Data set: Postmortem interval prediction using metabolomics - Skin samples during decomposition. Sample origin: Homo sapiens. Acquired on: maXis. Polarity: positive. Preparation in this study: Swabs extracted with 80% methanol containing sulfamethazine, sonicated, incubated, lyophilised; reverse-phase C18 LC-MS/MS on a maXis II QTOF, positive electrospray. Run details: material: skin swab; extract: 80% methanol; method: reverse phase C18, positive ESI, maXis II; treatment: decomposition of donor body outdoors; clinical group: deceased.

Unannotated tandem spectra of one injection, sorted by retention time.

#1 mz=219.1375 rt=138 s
strong (>30%): 177.083 219.137
medium (5-30%): 121.067 163.071 163.102 164.071 165.051 165.092 178.103 179.109 189.085 191.112 192.192 201.103 201.147 203.106
weak (<5%): 205.141

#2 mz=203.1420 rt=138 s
strong (>30%): 203.144
medium (5-30%): 109.104 161.101 170.099 171.115 173.101 174.138 185.142
weak (<5%): 155.087

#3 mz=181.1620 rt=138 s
strong (>30%): 163.131 181.161
medium (5-30%): 106.038 107.051 164.143

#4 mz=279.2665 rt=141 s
strong (>30%): 95.092 127.108 150.029 153.093 159.069 162.100 163.076 163.101 165.163 179.114 188.087 203.133 205.083 208.100 220.126 220.155 233.229 243.139 245.098 260.167 261.199 277.245

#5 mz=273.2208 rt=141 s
strong (>30%): 255.237 255.268 273.221
medium (5-30%): 89.057 135.079 149.096 157.097 183.104 200.098 201.088 213.162 214.088 214.110 231.144 237.175 244.087 249.153 254.105 254.210 255.182 256.157 257.170

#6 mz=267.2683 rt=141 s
strong (>30%): 251.194 267.267
medium (5-30%): 91.054 97.104 100.082 121.066 121.108 137.135 155.143 168.097 169.129 169.159 193.150 193.198 195.174 209.132 221.169 233.112 233.232 249.143 250.215 265.243

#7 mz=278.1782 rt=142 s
strong (>30%): 219.138 278.176
medium (5-30%): 101.041 111.088 149.119 161.077 161.133 164.074 165.058 175.117 190.130 194.171 203.090 204.105 208.174 220.191 221.118 230.116 260.172 261.188 276.163 276.273

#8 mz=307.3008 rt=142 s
strong (>30%): 305.284 307.302
medium (5-30%): 95.089 113.092 137.117 139.104 167.148 209.157 209.184 225.167 233.154 249.082 249.198 252.156 259.173 266.281 289.215 289.273 290.118 293.133 293.175 305.171

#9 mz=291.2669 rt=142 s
strong (>30%): 81.067 89.062 101.025 105.071 107.075 115.033 121.109 135.076 177.070 177.092 181.050 203.087 203.107 219.084 221.119 222.123 237.091 237.117 273.103 275.229 275.252 275.280

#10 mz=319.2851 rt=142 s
strong (>30%): 100.119 107.072 126.136 130.155 131.087 135.080 137.133 151.102 165.128 185.079 248.123 260.009 263.237 277.248 278.019 282.209 283.255 285.173 301.208 303.297 317.186 317.234

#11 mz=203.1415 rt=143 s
strong (>30%): 203.141
medium (5-30%): 109.059 135.067 147.085 157.096 159.110 161.072 161.094 161.123 163.008 169.080 169.106 170.105 173.091 173.120 185.126 186.133 186.151 187.081 187.116
weak (<5%): 185.103

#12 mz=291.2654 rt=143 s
strong (>30%): 107.065 177.088 181.052 233.142 237.087 237.115 273.184 275.256 291.267
medium (5-30%): 123.116 135.085 138.099 171.068 190.088 195.043 219.064 219.093 221.116 232.133 275.165 277.249 289.182

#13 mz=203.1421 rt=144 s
strong (>30%): 185.134 203.140
medium (5-30%): 117.061 125.084 155.070 156.103 161.083 161.101 169.104 175.115 176.119 185.235 186.104 187.140
weak (<5%): 184.990

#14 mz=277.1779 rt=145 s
strong (>30%): 91.062 95.082 107.067 115.077 159.077 161.097 162.077 179.094 203.100 204.098 217.106 219.120 219.140 220.135 221.113 222.114 228.102 234.143 242.151 260.160 261.168 277.177

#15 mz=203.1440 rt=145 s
strong (>30%): 107.086 125.130 131.086 167.100 170.111 185.139

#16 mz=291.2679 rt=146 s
strong (>30%): 95.089 107.043 107.074 107.089 165.086 177.080 181.050 188.081 205.127 219.087 221.062 232.167 233.137 234.162 251.131 255.197 273.217 275.215 275.257 276.263 289.210 289.252

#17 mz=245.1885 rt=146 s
strong (>30%): 130.167 181.118 181.157 183.159 188.102 189.112 193.074 193.129 216.148 227.168 227.238

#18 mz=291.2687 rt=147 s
strong (>30%): 177.086 233.154 237.111 275.258 291.268
medium (5-30%): 91.057 95.053 107.071 125.097 127.034 147.096 151.144 155.107 186.134 220.100 233.189 251.099 273.124 275.091 275.207 276.229 277.161

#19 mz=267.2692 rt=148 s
strong (>30%): 98.986 108.100 135.117 140.103 155.145 166.079 169.036 169.145 195.174 208.211 209.186 221.196 226.250 233.119 234.140 249.183 251.174 265.211 265.259
medium (5-30%): 99.021 251.075 251.201

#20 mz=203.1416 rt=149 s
strong (>30%): 203.144
medium (5-30%): 119.082 154.076 156.096 157.063 161.098 170.097 173.129 175.101 185.095 185.126 186.154

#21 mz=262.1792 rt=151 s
strong (>30%): 262.176
medium (5-30%): 232.135 247.142
weak (<5%): 96.088 107.064 119.067 133.108 161.122 161.922 169.081 170.096 181.123 189.096 190.060 205.097 219.093 221.198 221.218 226.095 226.120 245.184 260.155

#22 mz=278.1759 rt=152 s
strong (>30%): 278.173
medium (5-30%): 89.061 107.073 121.103 125.097 149.029 151.115 175.144 177.090 181.166 189.173 190.084 193.124 203.111 205.066 219.143 221.076 221.116 222.119 260.173 261.174 261.244

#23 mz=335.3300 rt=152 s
strong (>30%): 319.286 335.330
medium (5-30%): 97.071 97.088 100.075 100.102 107.072 116.105 118.076 134.093 150.066 151.083 151.106 214.123 258.230 293.261 296.264 297.143 319.201 320.291 333.166 333.302

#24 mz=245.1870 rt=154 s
strong (>30%): 95.086 97.103 105.071 127.073 157.095 227.237 245.190
medium (5-30%): 153.088 171.103 173.089 189.116 208.138 209.137 211.068 226.024 227.144 228.125 228.216 229.156 230.149

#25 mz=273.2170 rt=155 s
strong (>30%): 273.216
medium (5-30%): 127.113 153.063 156.109 160.111 163.092 181.130 192.948 209.167 214.081 225.949 231.174 237.120 237.220 238.071 239.239 254.108 255.144 255.156 255.271 257.176 271.166

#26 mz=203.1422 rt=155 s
strong (>30%): 203.145
medium (5-30%): 156.077 161.099 167.142 170.102 185.131 186.123

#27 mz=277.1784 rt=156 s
strong (>30%): 81.075 89.026 107.072 127.141 149.021 161.099 162.060 176.117 183.140 194.134 217.110 220.130 221.112 222.115 233.103 233.233 258.191 259.218 261.146 261.171 262.203 275.234

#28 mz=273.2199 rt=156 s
strong (>30%): 99.044 159.045 171.120 175.102 179.143 199.202 212.198 231.076 231.160 254.109 255.016 255.123 255.168 255.211 255.263 257.135 257.268
medium (5-30%): 257.215

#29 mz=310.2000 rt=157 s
strong (>30%): 265.176 293.174 294.176
medium (5-30%): 191.107 237.108 250.158 266.181 267.187 275.159 276.159 293.113 295.150 295.184 308.302 310.199
weak (<5%): 159.087 163.107 171.118 259.207 277.136 291.259 294.123

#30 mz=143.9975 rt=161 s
strong (>30%): 84.958 121.968
medium (5-30%): 101.951 102.973 103.947 106.062 109.068 118.033 119.961 119.990 120.024 121.933 124.997 125.989 128.067 130.049 131.958 132.072 134.992 137.972 140.055 143.997
